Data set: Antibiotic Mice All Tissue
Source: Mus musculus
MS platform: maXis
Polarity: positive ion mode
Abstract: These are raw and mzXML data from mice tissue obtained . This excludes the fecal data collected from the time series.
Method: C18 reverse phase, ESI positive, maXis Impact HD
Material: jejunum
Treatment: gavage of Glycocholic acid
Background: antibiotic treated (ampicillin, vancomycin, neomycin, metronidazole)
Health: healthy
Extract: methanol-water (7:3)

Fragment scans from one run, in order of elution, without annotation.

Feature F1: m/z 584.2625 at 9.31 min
x: [227.1158,269.1042,271.1089,271.1441,285.1241,286.1306,287.1339,299.1381,300.1420]
y: [5,4,3,4,2,21,5,100,17]

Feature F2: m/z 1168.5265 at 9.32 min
x: [204.0824,286.1414,299.1418,300.1415,584.2627,585.2571,586.2671,587.5463]
y: [5,10,52,6,100,24,15,6]

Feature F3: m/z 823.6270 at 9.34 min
x: [137.1329,146.9768,150.1357,184.0731,287.2430,305.9510,337.2812,338.2747,339.2880,340.2979,385.2744,386.2720,423.3065,424.3105,425.3264]
y: [3,3,2,30,3,3,4,3,3,3,5,3,100,24,4]

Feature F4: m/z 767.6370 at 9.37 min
x: [115.0651,133.0851,184.0728,191.1662,201.0554,297.2267,337.2757,341.3212,355.2537,367.3146,423.3096,424.3086,426.3178,463.2893,625.4037,626.5122,627.5255,628.5446]
y: [5,4,100,4,5,5,6,7,6,18,24,5,6,5,5,6,11,7]

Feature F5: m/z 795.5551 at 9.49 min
x: [126.0230,161.1357,184.0745,209.1322,213.1662,337.2570,338.2610,355.2597,457.2384,462.2639,463.2671,464.2692,480.2037,480.2800,481.2732,498.2859,652.5482,793.5372]
y: [46,7,100,9,8,17,10,12,8,56,12,7,8,55,19,9,10,8]

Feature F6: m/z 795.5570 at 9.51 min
x: [126.0235,146.9815,175.1433,184.0733,185.0724,300.1366,319.2399,337.2526,355.2276,439.2257,462.2649,463.2679,480.2772,481.2839,482.2654,498.2870,651.5208,652.5353]
y: [37,6,9,95,9,10,10,21,11,6,69,17,100,16,7,19,6,9]

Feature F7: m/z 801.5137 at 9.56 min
x: [81.0716,99.0450,117.0913,137.1096,146.9773,148.0020,184.0734,190.1554,233.1796,339.2909,463.2683,465.2609,502.2569,520.2638,521.2612,621.4751,675.4979,745.5012]
y: [6,6,12,6,7,16,100,6,11,9,8,10,24,19,7,7,7,8]

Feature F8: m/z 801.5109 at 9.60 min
x: [86.0989,89.0615,99.0810,146.9776,148.0009,184.0448,184.0719,193.1619,203.1316,245.2227,337.2634,484.2560,502.2589,520.2652,521.2728,600.4966,676.5099,745.4968]
y: [9,6,5,14,14,6,100,6,5,6,11,6,9,21,8,8,9,5]

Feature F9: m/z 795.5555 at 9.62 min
x: [126.0237,159.1175,161.1322,173.1359,184.0741,233.1724,288.1270,319.2363,337.2506,338.2630,355.2704,462.2677,463.2701,464.2851,480.2750,481.2807,482.2748,498.2837]
y: [32,15,9,8,50,10,8,10,32,9,11,100,30,15,84,33,15,13]

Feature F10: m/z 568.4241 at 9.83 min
x: [105.0699,121.1006,133.0990,159.1157,169.0986,214.1629,217.1590,252.2628,253.2728,264.2658,265.2727,282.2797,283.2858,284.2852,309.3310,310.3125,311.3198,327.3384]
y: [7,9,7,8,11,7,8,13,9,100,16,62,20,7,7,39,9,7]

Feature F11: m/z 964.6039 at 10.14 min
x: [163.0616,191.1141,211.9564,261.2156,336.2591,337.2728,338.2076,338.2751,339.2780,340.2917,369.3656,433.3605,600.5013,601.5100,618.5141,619.5224,620.5349,964.6043]
y: [8,5,6,8,7,43,7,60,21,9,5,5,8,18,20,19,7,100]

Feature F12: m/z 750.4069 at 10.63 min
x: [149.1295,164.9187,190.8994,221.2279,354.2803,386.2694,417.3615,549.2942,582.4902,709.2604,709.3790,710.3798,711.2694,711.3133,711.3773,711.4525,712.3831,713.3514]
y: [3,4,5,3,3,3,3,3,5,3,100,59,5,8,60,4,20,4]

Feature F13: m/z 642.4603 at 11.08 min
x: [80.9464,164.9154,184.8985,198.8626,218.9379,338.9503,584.4050,584.5008,585.5020,586.5159]
y: [16,7,4,5,4,5,6,100,45,6]

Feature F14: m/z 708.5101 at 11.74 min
x: [439.2050,495.2644,496.2721,551.3325,552.2645,552.3370,553.3404,607.3964,608.4043,609.3990,639.4889,639.5172,640.5090,663.3856,663.4573,664.4632,665.4559,665.4833]
y: [5,59,19,100,4,43,3,89,25,6,8,7,5,4,45,21,5,5]

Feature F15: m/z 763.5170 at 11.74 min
x: [100.1098,101.0702,102.0782,102.1309,120.9430,146.9876,157.1085,184.0732,185.0789,443.3229,482.7676,639.4913,702.9613]
y: [8,100,7,6,6,8,7,17,5,5,5,20,6]

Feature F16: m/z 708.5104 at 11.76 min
x: [439.2055,440.2095,495.2657,496.2658,497.2701,551.3272,552.3347,553.3369,607.3925,608.3969,609.3978,639.4997,640.4929,663.3451,663.4509,664.4564,665.4669,708.5070]
y: [9,3,63,22,4,100,35,5,88,33,9,6,2,2,54,30,8,2]

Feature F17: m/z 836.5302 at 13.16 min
x: [95.0852,123.1146,146.9798,184.0721,207.9973,208.9980,227.1804,337.2693,339.2883,341.3077,385.2905,575.5089,651.5328,652.5385,653.5412,654.5632,745.4623,834.5903]
y: [5,7,13,100,58,10,5,6,5,15,6,7,21,17,8,5,6,6]

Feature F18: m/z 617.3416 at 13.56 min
x: [86.0984,120.0771,129.1006,130.0838,143.1159,157.1329,184.1149,186.1164,199.1093,201.1243,217.1313,227.1022,229.1159,233.1627,242.1991,326.1726,383.1585,413.7479]
y: [36,34,74,42,56,36,41,47,43,100,53,54,39,38,36,41,34,41]

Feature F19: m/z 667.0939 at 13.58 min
x: [86.0966,87.0996,120.0857,136.0603,143.1264,185.9436,187.1372,188.1389,216.0996,225.1118,229.1401,316.1616,483.7843,505.2200,621.9728,622.0303,623.0277,648.3647]
y: [9,6,5,3,3,4,4,3,4,3,4,4,5,3,12,100,18,4]

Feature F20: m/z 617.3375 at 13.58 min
x: [86.0964,110.0711,129.1031,136.0767,171.1147,172.1144,201.0867,204.1336,205.1342,239.1833,250.1115,251.1049,252.1569,257.1617,292.0960,355.1797,407.2149,554.2725]
y: [55,55,82,55,51,37,38,100,43,42,52,41,41,35,35,39,55,43]

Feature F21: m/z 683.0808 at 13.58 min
x: [102.0579,127.0407,128.1122,129.1013,148.0742,157.0641,161.0926,187.1035,199.1502,212.1068,213.1144,215.1539,279.1276,280.1049,295.1514,425.2977,622.0381,623.0367]
y: [7,6,5,5,6,4,4,5,4,13,5,5,5,6,5,5,100,24]

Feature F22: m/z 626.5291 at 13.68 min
x: [120.0821,129.1013,136.0731,156.0755,172.1054,173.1322,183.1470,230.1272,269.9375,332.9796,416.9815,477.9821,541.0231,559.0242,622.0106,622.9546,623.0320,624.0323]
y: [17,15,7,8,7,7,7,7,10,7,8,10,8,7,10,7,100,67]
